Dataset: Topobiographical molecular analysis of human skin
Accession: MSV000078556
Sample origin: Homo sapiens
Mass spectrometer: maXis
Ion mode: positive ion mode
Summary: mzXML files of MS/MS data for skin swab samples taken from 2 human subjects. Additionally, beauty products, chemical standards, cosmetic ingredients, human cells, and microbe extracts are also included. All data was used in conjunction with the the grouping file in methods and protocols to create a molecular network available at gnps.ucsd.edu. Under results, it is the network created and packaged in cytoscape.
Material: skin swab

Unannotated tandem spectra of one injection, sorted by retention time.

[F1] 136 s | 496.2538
125.057 = 18
139.042 = 15
153.054 = 42
154.061 = 23
185.081 = 100
209.080 = 18
227.092 = 44
281.102 = 41
317.122 = 17
347.137 = 17

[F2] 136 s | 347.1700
125.060 = 14
139.039 = 12
153.054 = 18
154.062 = 15
185.081 = 100
186.082 = 11
187.106 = 31
215.101 = 15
253.086 = 17
311.123 = 11

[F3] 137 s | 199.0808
95.049 = 24
125.026 = 24
140.046 = 100
155.068 = 30
157.091 = 11
158.956 = 12
163.072 = 12
164.075 = 14
167.030 = 15
181.085 = 19

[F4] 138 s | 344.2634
105.034 = 43
133.086 = 38
163.075 = 100
177.111 = 23
218.913 = 8
221.138 = 13
239.148 = 11
251.107 = 9
327.200 = 90
328.206 = 22

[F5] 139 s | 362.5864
105.033 = 53
143.118 = 33
163.074 = 100
164.075 = 28
165.084 = 15
213.158 = 16
262.130 = 14
325.155 = 23
343.155 = 28
353.227 = 15

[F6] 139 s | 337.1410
121.086 = 67
122.039 = 81
129.070 = 67
133.058 = 86
181.050 = 67
186.118 = 67
263.138 = 89
267.088 = 67
316.846 = 69
335.145 = 100

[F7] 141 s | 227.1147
95.051 = 22
99.043 = 26
109.067 = 20
140.047 = 31
153.090 = 30
155.070 = 100
169.122 = 39
181.049 = 84
209.080 = 36
209.152 = 22

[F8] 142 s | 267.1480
146.058 = 33
156.079 = 49
168.108 = 37
209.115 = 100
231.135 = 37
244.077 = 33
249.148 = 46
251.124 = 42
265.106 = 56
265.143 = 52

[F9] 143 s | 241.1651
107.085 = 95
121.064 = 70
123.080 = 88
149.096 = 92
165.131 = 77
170.125 = 68
181.090 = 75
196.014 = 73
208.072 = 68
239.092 = 100

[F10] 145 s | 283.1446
107.086 = 17
127.110 = 17
165.093 = 16
209.125 = 15
220.266 = 14
243.060 = 14
249.151 = 18
265.141 = 30
267.171 = 15
281.136 = 100

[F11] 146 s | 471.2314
119.042 = 72
153.092 = 75
234.090 = 72
243.078 = 100
244.080 = 78
255.102 = 89
283.144 = 92
301.054 = 78
312.235 = 83
420.185 = 75

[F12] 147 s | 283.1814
131.084 = 19
137.095 = 24
158.075 = 24
161.095 = 20
165.088 = 22
250.140 = 26
253.178 = 19
265.140 = 100
281.099 = 29
281.134 = 37

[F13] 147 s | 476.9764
129.103 = 100
134.046 = 66
143.118 = 78
171.114 = 65
186.126 = 40
226.117 = 31
245.076 = 33
281.196 = 35
299.210 = 35
475.284 = 32

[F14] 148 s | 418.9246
106.050 = 61
110.071 = 43
129.103 = 58
221.075 = 73
253.095 = 46
268.080 = 55
334.151 = 40
383.869 = 47
412.882 = 55
413.212 = 100

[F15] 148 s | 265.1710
105.070 = 38
111.042 = 53
129.071 = 34
175.077 = 42
187.112 = 34
193.086 = 100
194.090 = 34
229.126 = 41
247.132 = 46
249.110 = 34

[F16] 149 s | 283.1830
123.043 = 7
205.121 = 10
227.076 = 12
247.130 = 8
251.085 = 13
252.087 = 8
265.140 = 34
266.144 = 9
267.179 = 7
281.135 = 100

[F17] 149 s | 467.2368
177.075 = 66
267.114 = 68
283.145 = 82
295.118 = 66
327.106 = 68
378.162 = 74
404.148 = 68
409.228 = 74
413.248 = 74
464.177 = 100

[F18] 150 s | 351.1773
120.075 = 62
126.061 = 62
173.087 = 64
184.051 = 69
196.150 = 60
235.060 = 81
248.081 = 64
313.060 = 60
338.181 = 67
349.172 = 100

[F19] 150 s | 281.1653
110.069 = 18
119.048 = 18
212.014 = 19
238.131 = 19
243.180 = 19
247.130 = 19
251.091 = 18
263.124 = 26
265.141 = 100
279.119 = 40

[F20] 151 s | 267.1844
97.059 = 30
109.063 = 40
152.073 = 30
189.072 = 36
209.116 = 69
231.186 = 30
245.106 = 31
249.111 = 34
265.103 = 100
265.141 = 86

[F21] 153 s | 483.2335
122.033 = 19
137.060 = 100
167.069 = 16
169.073 = 14
185.104 = 15
225.109 = 34
285.111 = 30
288.158 = 20
315.121 = 54
349.113 = 15

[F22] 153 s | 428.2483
104.107 = 41
125.000 = 74
184.073 = 100
204.116 = 20
225.109 = 23
226.104 = 63
227.131 = 24
396.237 = 20
415.250 = 22
426.212 = 21

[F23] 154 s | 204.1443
102.056 = 4
107.090 = 2
132.101 = 7
138.964 = 2
143.107 = 17
158.117 = 100
159.121 = 16
186.110 = 2
189.130 = 2
202.179 = 10

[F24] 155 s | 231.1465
111.081 = 31
157.087 = 100
158.094 = 31
167.112 = 20
175.097 = 60
195.101 = 20
197.112 = 21
213.110 = 51
214.113 = 19
229.141 = 17

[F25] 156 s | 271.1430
91.057 = 40
115.053 = 67
121.071 = 43
137.053 = 40
163.076 = 51
207.138 = 43
211.004 = 59
211.077 = 80
229.010 = 41
247.024 = 100

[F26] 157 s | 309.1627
125.094 = 39
161.101 = 37
167.061 = 37
183.100 = 40
227.069 = 42
234.083 = 100
249.059 = 45
249.188 = 45
278.115 = 63
307.114 = 84

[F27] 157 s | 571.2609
181.050 = 100
182.055 = 10
211.095 = 10
253.108 = 11
284.158 = 11
295.118 = 12
319.118 = 12
337.109 = 22
338.133 = 10
343.102 = 27

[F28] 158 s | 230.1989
108.090 = 11
149.059 = 11
159.084 = 13
169.084 = 19
184.169 = 100
185.173 = 18
193.088 = 16
194.081 = 11
211.096 = 20
228.158 = 17

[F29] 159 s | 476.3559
133.086 = 21
177.112 = 16
207.146 = 6
221.137 = 7
265.167 = 6
267.155 = 17
309.190 = 9
310.104 = 7
459.281 = 100
460.283 = 20

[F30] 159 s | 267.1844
115.054 = 19
116.059 = 13
174.063 = 13
187.078 = 13
205.083 = 14
207.099 = 25
231.136 = 21
249.111 = 100
250.117 = 25
265.140 = 28

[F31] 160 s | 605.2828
249.109 = 58
251.119 = 41
265.143 = 50
267.123 = 38
267.153 = 63
365.132 = 53
443.228 = 44
602.214 = 68
602.716 = 100
603.208 = 46

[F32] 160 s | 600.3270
187.075 = 14
189.090 = 9
204.078 = 7
249.112 = 100
250.115 = 27
251.127 = 13
267.122 = 56
268.125 = 8
283.159 = 7
521.196 = 6

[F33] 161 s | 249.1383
95.087 = 53
116.062 = 53
128.062 = 100
141.070 = 100
159.079 = 72
187.077 = 74
204.078 = 72
221.118 = 87
231.102 = 97
247.091 = 51

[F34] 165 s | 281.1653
119.083 = 45
123.080 = 47
139.036 = 76
153.068 = 49
163.111 = 45
165.087 = 100
190.162 = 49
243.285 = 47
251.128 = 51
264.162 = 55

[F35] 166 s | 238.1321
103.054 = 16
105.036 = 3
120.081 = 100
121.083 = 10
131.048 = 5
163.076 = 3
166.087 = 14
192.102 = 62
193.105 = 13
219.100 = 3

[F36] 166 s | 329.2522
105.034 = 14
141.069 = 18
149.060 = 100
155.102 = 14
183.095 = 18
188.057 = 14
220.059 = 16
226.114 = 14
293.212 = 20
327.133 = 17

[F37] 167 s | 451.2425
123.044 = 10
147.046 = 12
155.067 = 14
167.067 = 16
181.051 = 10
229.107 = 11
329.140 = 16
347.147 = 100
348.151 = 20
421.188 = 30

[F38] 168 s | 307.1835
149.019 = 45
155.104 = 39
167.071 = 66
179.068 = 40
181.052 = 100
183.054 = 58
197.076 = 40
219.107 = 45
277.058 = 39
289.138 = 84

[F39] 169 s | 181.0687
95.014 = 38
123.080 = 47
138.028 = 52
140.039 = 40
142.139 = 29
153.053 = 100
161.096 = 33
165.093 = 38
171.064 = 57
179.107 = 31

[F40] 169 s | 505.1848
165.126 = 17
191.143 = 36
209.151 = 100
210.156 = 11
246.164 = 13
247.092 = 11
265.107 = 28
265.144 = 12
371.207 = 16
372.212 = 12

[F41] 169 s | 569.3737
181.046 = 56
211.077 = 56
219.100 = 34
249.115 = 57
307.152 = 100
308.157 = 43
309.130 = 48
309.166 = 93
387.145 = 42
566.348 = 36

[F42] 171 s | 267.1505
129.071 = 10
172.055 = 10
187.075 = 11
204.079 = 12
219.104 = 12
249.111 = 100
250.117 = 18
253.106 = 13
265.104 = 22
265.141 = 30

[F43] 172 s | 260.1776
125.098 = 42
129.054 = 35
145.053 = 49
160.062 = 93
172.059 = 45
186.078 = 46
210.162 = 54
227.129 = 58
227.165 = 71
245.139 = 100

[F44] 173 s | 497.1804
140.046 = 7
155.070 = 6
171.069 = 5
181.049 = 100
182.053 = 10
199.060 = 12
267.155 = 17
325.095 = 11
337.105 = 13
343.101 = 26

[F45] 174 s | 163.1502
89.060 = 7
100.994 = 9
101.044 = 5
101.097 = 39
105.035 = 15
107.070 = 100
108.075 = 20
110.052 = 10
119.054 = 11
128.067 = 8

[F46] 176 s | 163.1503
95.083 = 5
101.096 = 24
102.098 = 6
105.033 = 29
107.070 = 100
119.057 = 4
131.049 = 5
145.121 = 5
146.063 = 4
160.074 = 7

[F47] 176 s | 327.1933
101.096 = 6
107.070 = 18
137.057 = 7
163.074 = 7
163.133 = 100
164.134 = 13
212.170 = 7
293.113 = 5
301.133 = 6
325.201 = 8

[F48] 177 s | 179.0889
91.056 = 16
105.069 = 28
107.071 = 56
119.049 = 25
123.044 = 17
133.063 = 31
135.042 = 23
147.045 = 71
161.062 = 59
163.133 = 100

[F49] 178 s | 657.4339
216.101 = 70
232.112 = 78
285.132 = 87
286.200 = 87
291.127 = 78
383.204 = 76
393.187 = 100
398.686 = 78
525.549 = 73
595.884 = 81

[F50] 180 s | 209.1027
121.065 = 12
131.049 = 10
145.029 = 15
149.060 = 34
163.075 = 10
177.055 = 100
178.058 = 15
181.084 = 14
191.071 = 38
194.057 = 9

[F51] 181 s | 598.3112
167.069 = 17
173.061 = 17
190.063 = 21
205.086 = 37
217.087 = 30
235.096 = 31
265.107 = 100
266.110 = 12
401.159 = 34
402.158 = 15

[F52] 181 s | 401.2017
156.056 = 52
167.072 = 69
205.087 = 29
217.086 = 100
247.094 = 37
330.110 = 53
331.116 = 27
351.124 = 34
383.145 = 67
384.155 = 29

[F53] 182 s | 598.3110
167.070 = 15
173.061 = 12
190.064 = 19
205.088 = 32
206.089 = 14
217.085 = 24
235.096 = 29
265.106 = 100
266.112 = 15
401.160 = 36

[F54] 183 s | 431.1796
168.993 = 32
229.072 = 29
243.034 = 42
261.043 = 100
267.155 = 39
395.241 = 38
412.116 = 83
413.125 = 81
415.131 = 36
415.158 = 43

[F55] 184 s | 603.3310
133.062 = 50
227.056 = 100
255.090 = 83
265.109 = 56
284.128 = 42
307.152 = 69
365.135 = 82
401.158 = 44
415.162 = 90
579.850 = 46

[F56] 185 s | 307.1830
91.055 = 24
111.044 = 21
121.099 = 20
164.906 = 21
194.048 = 21
206.068 = 24
215.092 = 21
226.171 = 21
289.146 = 30
305.140 = 100

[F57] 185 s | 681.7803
183.113 = 20
299.209 = 21
307.147 = 45
309.169 = 18
337.105 = 60
354.188 = 18
365.134 = 100
366.138 = 72
385.220 = 18
395.202 = 30

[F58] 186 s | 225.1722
119.084 = 9
123.116 = 8
137.098 = 19
149.096 = 11
151.114 = 7
165.126 = 12
189.128 = 12
207.137 = 100
208.140 = 17
223.130 = 9

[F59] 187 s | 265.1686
105.070 = 32
122.033 = 23
155.105 = 29
191.103 = 42
207.134 = 54
209.120 = 89
247.127 = 26
247.164 = 22
249.147 = 100
263.123 = 32

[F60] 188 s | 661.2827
151.040 = 24
152.039 = 13
153.062 = 13
177.052 = 13
181.050 = 100
199.064 = 20
301.110 = 24
319.114 = 35
320.120 = 21
343.106 = 23

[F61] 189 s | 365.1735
113.001 = 31
139.078 = 32
150.065 = 59
154.085 = 33
183.103 = 44
243.097 = 51
248.140 = 63
249.142 = 33
255.130 = 33
363.180 = 100

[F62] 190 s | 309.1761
123.110 = 9
127.112 = 9
166.055 = 10
209.027 = 9
209.114 = 14
275.204 = 10
291.135 = 100
292.136 = 11
293.174 = 14
307.151 = 37

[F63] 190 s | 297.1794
107.049 = 57
131.052 = 14
133.064 = 100
135.079 = 14
177.088 = 15
191.108 = 20
211.135 = 16
219.140 = 13
257.247 = 21
279.133 = 12

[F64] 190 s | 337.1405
107.047 = 15
120.082 = 14
135.079 = 13
191.108 = 17
227.124 = 17
283.155 = 26
284.159 = 12
301.179 = 19
302.164 = 17
335.183 = 100

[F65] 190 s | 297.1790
105.070 = 22
107.049 = 56
133.064 = 100
135.081 = 20
153.089 = 22
257.244 = 18
259.170 = 19
263.158 = 18
282.180 = 30
295.150 = 23

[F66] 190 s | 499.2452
120.081 = 36
181.046 = 29
193.240 = 31
225.111 = 34
261.113 = 40
335.181 = 54
337.104 = 100
341.146 = 27
497.165 = 25
497.233 = 37

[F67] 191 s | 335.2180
105.031 = 100
135.081 = 77
149.060 = 60
150.063 = 81
156.111 = 53
182.049 = 60
221.125 = 64
269.074 = 57
277.104 = 55
297.193 = 57

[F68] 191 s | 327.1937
133.065 = 21
137.061 = 46
151.074 = 19
163.074 = 63
183.104 = 14
185.110 = 12
291.192 = 16
295.132 = 21
325.161 = 17
325.199 = 100

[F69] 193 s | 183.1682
91.053 = 5
95.085 = 5
123.008 = 4
138.029 = 4
153.056 = 16
154.058 = 6
156.138 = 100
157.142 = 14
181.050 = 44
181.084 = 6

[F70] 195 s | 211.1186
105.033 = 48
106.037 = 5
149.060 = 100
150.063 = 12

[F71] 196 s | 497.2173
123.045 = 8
151.039 = 100
152.042 = 11
154.062 = 7
169.050 = 34
185.080 = 31
275.093 = 10
295.081 = 21
313.091 = 33
337.103 = 13

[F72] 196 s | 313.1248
97.067 = 13
105.034 = 37
112.083 = 13
149.060 = 100
150.066 = 14
151.040 = 30
211.072 = 14
275.160 = 15
311.150 = 16
311.183 = 13

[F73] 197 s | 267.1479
173.095 = 34
189.126 = 35
227.034 = 38
231.140 = 85
245.045 = 41
247.134 = 35
249.109 = 31
249.148 = 57
265.105 = 44
265.141 = 100

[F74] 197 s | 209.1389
105.034 = 69
107.088 = 11
111.046 = 25
111.081 = 15
119.085 = 13
149.060 = 100
150.061 = 16
153.123 = 11
181.122 = 15
191.105 = 13

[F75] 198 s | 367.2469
167.071 = 11
185.112 = 14
207.098 = 11
251.126 = 63
252.132 = 12
291.150 = 18
309.166 = 32
349.200 = 14
365.138 = 100
365.193 = 57

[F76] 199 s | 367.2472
139.111 = 11
195.099 = 7
251.123 = 62
252.126 = 11
291.159 = 13
309.167 = 15
310.170 = 11
349.202 = 12
365.137 = 100
365.194 = 31

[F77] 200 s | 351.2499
181.124 = 19
205.127 = 19
235.091 = 70
236.100 = 20
237.095 = 27
249.081 = 21
293.135 = 39
333.204 = 27
349.159 = 49
349.200 = 100

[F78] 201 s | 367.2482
148.049 = 5
195.099 = 5
234.107 = 6
243.093 = 7
251.125 = 30
252.132 = 7
309.166 = 13
349.205 = 17
365.134 = 100
365.192 = 25

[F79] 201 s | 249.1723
110.109 = 86
127.054 = 93
128.067 = 96
132.092 = 86
158.060 = 96
179.004 = 86
213.092 = 89
229.153 = 100
237.094 = 86
241.113 = 86

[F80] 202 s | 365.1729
127.075 = 33
141.112 = 48
251.125 = 100
291.161 = 39
293.138 = 36
309.167 = 43
345.182 = 40
347.184 = 40
363.176 = 99
363.220 = 49

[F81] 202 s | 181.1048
101.092 = 5
105.034 = 100
106.035 = 14
107.070 = 8
113.958 = 6
123.044 = 48
156.136 = 5
163.075 = 12
163.107 = 6
163.133 = 7

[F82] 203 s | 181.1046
105.033 = 100
106.036 = 15
107.070 = 18
111.046 = 12
123.043 = 13
141.957 = 9
161.051 = 9
163.074 = 9
163.109 = 7
163.134 = 12

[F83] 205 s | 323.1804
97.065 = 27
99.042 = 26
123.012 = 43
137.078 = 26
177.094 = 39
205.124 = 39
229.088 = 34
285.063 = 41
303.151 = 34
321.163 = 100

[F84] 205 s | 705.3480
131.086 = 9
145.062 = 9
181.050 = 100
182.055 = 11
199.058 = 21
219.101 = 6
343.102 = 40
344.099 = 9
365.140 = 11
469.293 = 6

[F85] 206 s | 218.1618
96.035 = 2
101.060 = 4
111.045 = 16
115.041 = 2
129.055 = 24
130.057 = 7
147.064 = 6
183.102 = 5
201.112 = 100
202.116 = 13

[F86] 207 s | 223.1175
105.032 = 58
119.085 = 89
121.103 = 78
135.114 = 56
139.081 = 67
143.081 = 78
171.077 = 64
179.109 = 82
187.076 = 73
207.136 = 100

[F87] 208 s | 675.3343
151.039 = 100
152.044 = 16
163.073 = 13
169.050 = 11
295.080 = 10
313.091 = 62
314.093 = 10
327.159 = 10
337.105 = 9
365.136 = 15

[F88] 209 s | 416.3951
103.053 = 61
124.086 = 71
169.092 = 61
243.127 = 76
247.086 = 68
247.111 = 100
297.110 = 88
365.230 = 88
393.183 = 71
396.271 = 63

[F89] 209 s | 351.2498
123.047 = 28
154.121 = 24
155.036 = 31
171.063 = 90
181.134 = 81
225.112 = 57
253.111 = 29
306.167 = 24
349.166 = 44
349.198 = 100

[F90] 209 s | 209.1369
99.044 = 8
105.034 = 39
109.102 = 7
147.118 = 8
149.060 = 100
149.134 = 11
151.110 = 6
153.091 = 13
177.055 = 12
192.102 = 6

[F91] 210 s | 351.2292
139.037 = 51
154.123 = 53
171.068 = 100
177.109 = 28
181.133 = 67
183.102 = 33
225.117 = 45
333.215 = 28
349.159 = 82
349.196 = 86

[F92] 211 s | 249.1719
105.069 = 87
154.130 = 74
173.084 = 64
177.059 = 67
189.083 = 67
194.200 = 67
211.058 = 100
221.116 = 72
229.070 = 74
247.135 = 97

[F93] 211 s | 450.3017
125.104 = 33
245.141 = 53
249.146 = 100
283.080 = 37
393.212 = 35
413.219 = 48
413.283 = 46
431.258 = 40
432.923 = 38
433.256 = 58

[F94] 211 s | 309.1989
120.974 = 58
143.065 = 60
145.072 = 63
159.078 = 93
163.076 = 60
178.130 = 60
222.125 = 63
231.135 = 100
293.206 = 84
307.155 = 91

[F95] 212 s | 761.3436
107.047 = 20
123.045 = 22
181.049 = 100
182.052 = 20
199.075 = 19
209.085 = 19
235.097 = 24
283.167 = 39
343.101 = 42
401.157 = 20

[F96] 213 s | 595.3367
107.050 = 49
187.111 = 25
295.105 = 26
307.168 = 100
349.176 = 44
350.185 = 20
361.184 = 29
373.182 = 20
379.190 = 31
391.188 = 22

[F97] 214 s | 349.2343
109.066 = 41
127.076 = 52
185.119 = 66
211.131 = 37
275.189 = 37
285.176 = 51
295.160 = 39
313.165 = 39
315.167 = 35
347.178 = 100

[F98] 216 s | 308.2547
118.063 = 30
122.058 = 67
123.068 = 90
136.075 = 100
148.083 = 29
153.085 = 29
192.137 = 87
193.143 = 28
222.102 = 29
291.197 = 28

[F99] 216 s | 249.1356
118.033 = 70
145.100 = 92
147.078 = 76
179.041 = 84
197.014 = 73
217.072 = 73
219.092 = 97
226.105 = 89
229.074 = 100
233.114 = 89

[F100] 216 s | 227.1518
121.101 = 19
135.116 = 34
139.073 = 17
145.101 = 18
149.058 = 20
163.112 = 100
164.115 = 20
181.122 = 26
209.117 = 62
210.122 = 16
